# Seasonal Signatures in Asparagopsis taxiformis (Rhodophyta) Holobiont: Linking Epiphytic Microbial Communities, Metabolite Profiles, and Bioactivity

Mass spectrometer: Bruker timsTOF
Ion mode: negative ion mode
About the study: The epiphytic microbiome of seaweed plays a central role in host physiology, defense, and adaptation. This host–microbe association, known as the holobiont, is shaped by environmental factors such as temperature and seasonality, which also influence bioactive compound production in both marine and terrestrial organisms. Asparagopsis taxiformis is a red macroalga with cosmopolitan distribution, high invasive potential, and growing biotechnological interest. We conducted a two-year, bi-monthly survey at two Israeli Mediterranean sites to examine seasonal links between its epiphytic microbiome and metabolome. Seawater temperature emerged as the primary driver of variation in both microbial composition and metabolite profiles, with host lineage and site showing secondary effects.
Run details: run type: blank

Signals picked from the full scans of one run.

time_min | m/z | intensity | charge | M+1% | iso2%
0.30 | 264.909 | 1.3e3 | - | - | -
0.32 | 204.913 | 1.2e3 | - | - | -
0.62 | 341.869 | 1.3e3 | - | - | -
0.68 | 176.895 | 1.3e3 | - | - | -
0.70 | 414.848 | 1.4e3 | - | - | -
0.75 | 235.905 | 1.4e3 | - | - | -
0.80 | 264.925 | 1.3e3 | - | - | -
0.82 | 114.934 | 1.4e3 | - | - | -
0.82 | 116.950 | 1.1e3 | - | - | -
0.82 | 386.840 | 1.1e3 | - | - | -
0.84 | 255.233 | 1.5e3 | - | - | -
0.91 | 370.873 | 1.4e3 | - | - | -
0.91 | 310.935 | 1.3e3 | - | - | -
0.96 | 176.895 | 1.2e3 | - | - | -
1.01 | 142.996 | 1.5e3 | - | - | -
1.04 | 244.906 | 1.2e3 | - | - | -
1.10 | 204.971 | 1.3e3 | - | - | -
1.11 | 154.947 | 1.4e3 | - | - | -
1.32 | 346.847 | 1.3e3 | - | - | -
1.32 | 350.870 | 1.3e3 | - | - | -
1.39 | 204.971 | 1.3e3 | - | - | -
1.51 | 140.978 | 1.4e3 | - | - | -
1.64 | 262.908 | 1.4e3 | - | - | -
1.73 | 204.971 | 1.1e3 | - | - | -
1.80 | 142.996 | 1.2e3 | - | - | -
2.09 | 262.907 | 1.3e3 | - | - | -
2.09 | 234.976 | 1.2e3 | - | - | -
2.12 | 350.871 | 1.1e3 | - | - | -
2.17 | 204.913 | 1.4e3 | - | - | -
2.31 | 235.905 | 1.2e3 | - | - | -
2.36 | 140.978 | 1.2e3 | - | - | -
2.60 | 350.870 | 1.3e3 | - | - | -
2.67 | 262.908 | 1.3e3 | - | - | -
2.88 | 270.942 | 1.3e3 | - | - | -
2.89 | 195.906 | 1.3e3 | - | - | -
2.89 | 204.971 | 1.3e3 | - | - | -
2.91 | 350.870 | 1.3e3 | - | - | -
3.01 | 264.926 | 1.5e3 | - | - | -
3.10 | 262.907 | 1.4e3 | - | - | -
3.36 | 195.906 | 1.3e3 | - | - | -
3.39 | 204.971 | 1.5e3 | - | - | -
3.43 | 142.996 | 1.5e3 | - | - | -
3.53 | 246.930 | 1.2e3 | - | - | -
3.55 | 388.835 | 1.2e3 | - | - | -
3.67 | 204.971 | 1.2e3 | - | - | -
3.68 | 116.951 | 1.4e3 | - | - | -
3.73 | 235.905 | 1.5e3 | - | - | -
3.94 | 346.848 | 1.5e3 | - | - | -
3.96 | 195.906 | 1.5e3 | - | - | -
4.08 | 456.833 | 1.1e3 | - | - | -
4.13 | 352.863 | 1.3e3 | - | - | -
4.21 | 264.907 | 1.1e3 | - | - | -
4.32 | 195.906 | 1.4e3 | - | - | -
4.37 | 341.869 | 1.4e3 | - | - | -
4.42 | 450.817 | 1.4e3 | - | - | -
4.45 | 144.965 | 1.3e3 | - | - | -
4.47 | 116.951 | 1.5e3 | - | - | -
4.51 | 370.873 | 1.4e3 | - | - | -
4.51 | 372.862 | 1.1e3 | - | - | -
4.54 | 425.845 | 1.4e3 | - | - | -
4.54 | 410.825 | 1.3e3 | - | - | -
4.59 | 114.934 | 1.3e3 | - | - | -
4.59 | 201.026 | 1.2e3 | - | - | -
4.61 | 166.958 | 1.3e3 | - | - | -
4.66 | 381.870 | 1.4e3 | - | - | -
4.66 | 452.814 | 1.3e3 | - | - | -
4.68 | 458.828 | 1.3e3 | - | - | -
4.69 | 450.820 | 1.5e3 | - | - | -
4.71 | 612.797 | 1.5e3 | - | - | -
4.78 | 370.889 | 1.3e3 | - | - | -
4.83 | 255.233 | 1.3e3 | - | - | -
4.83 | 372.862 | 1.2e3 | - | - | -
4.85 | 308.885 | 1.3e3 | - | - | -
4.87 | 264.908 | 1.3e3 | - | - | -
4.90 | 195.906 | 1.2e3 | - | - | -
4.99 | 134.923 | 1.5e3 | - | - | -
5.12 | 416.900 | 1.4e3 | - | - | -
5.14 | 522.806 | 1.2e3 | - | - | -
5.21 | 546.824 | 1.2e3 | - | - | -
5.27 | 447.009 | 1.3e3 | - | - | -
5.31 | 512.980 | 1.4e3 | - | - | -
5.31 | 244.875 | 1.3e3 | - | - | -
5.31 | 184.968 | 1.3e3 | - | - | -
5.35 | 341.045 | 1.4e3 | - | - | -
5.37 | 343.063 | 1.4e3 | - | - | -
5.62 | 172.843 | 1.3e3 | - | - | -
5.62 | 134.973 | 1.2e3 | - | - | -
5.63 | 414.849 | 1.2e3 | - | - | -
5.65 | 520.815 | 1.3e3 | - | - | -
5.72 | 142.996 | 1.3e3 | - | - | -
5.77 | 178.903 | 1.1e3 | - | - | -
5.79 | 410.826 | 1.4e3 | - | - | -
5.79 | 195.906 | 1.3e3 | - | - | -
5.80 | 556.802 | 1.5e3 | - | - | -
5.80 | 346.850 | 1.1e3 | - | - | -
5.87 | 628.770 | 1.4e3 | - | - | -
5.91 | 142.996 | 1.5e3 | - | - | -
5.98 | 237.099 | 1.2e3 | - | - | -
5.99 | 482.871 | 1.1e3 | - | - | -
6.03 | 503.824 | 1.4e3 | - | - | -
